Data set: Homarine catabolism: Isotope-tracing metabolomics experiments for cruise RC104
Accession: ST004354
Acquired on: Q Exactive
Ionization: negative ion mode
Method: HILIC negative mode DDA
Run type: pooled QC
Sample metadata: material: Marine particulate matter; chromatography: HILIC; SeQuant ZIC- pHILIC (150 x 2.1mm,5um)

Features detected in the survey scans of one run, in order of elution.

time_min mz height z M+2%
18.11 151.0502 1.6e4 - -
18.11 176.0456 1.6e4 - -
18.11 187.9297 1.6e4 - -
18.11 188.0569 1.6e4 - -
18.11 151.0614 1.6e4 - -
18.11 117.0445 1.5e4 - -
18.11 93.0444 1.5e4 - -
18.11 203.0929 1.4e4 - -
18.11 132.0190 1.4e4 - -
18.11 230.1041 1.3e4 - -
18.11 225.0886 1.2e4 - -
18.11 192.0771 1.2e4 - -
18.14 61.0165 7.0e4 - -
18.14 211.2787 5.0e4 - -
18.14 157.0107 1.5e4 - -
18.16 61.0169 5.0e4 - -
18.16 121.0281 2.6e4 - -
18.16 174.0663 2.1e4 - -
18.18 228.0694 2.7e4 - -
18.18 73.0281 2.5e4 - -
18.18 84.0270 1.5e4 - -
18.18 93.0000 1.3e4 - -
18.18 90.9322 1.2e4 - -
18.21 61.0137 2.0e4 - -
18.21 250.9219 1.4e4 - -
18.23 222.9142 1.3e4 - -
18.23 224.9345 1.3e4 - -
18.23 262.9118 1.3e4 - -
18.25 61.0168 9.6e4 - -
18.25 212.0256 1.7e4 - -
18.25 154.0863 1.3e4 - -
18.27 116.0241 3.7e4 - -
18.27 160.0506 2.9e4 - -
18.27 264.9427 1.8e4 - -
18.29 175.0616 5.7e4 - -
18.29 122.0711 1.2e4 - -
18.29 228.0884 1.2e4 - -
18.31 208.9491 4.0e4 - -
18.31 103.0136 1.4e4 - -
18.33 232.9236 2.6e4 - -
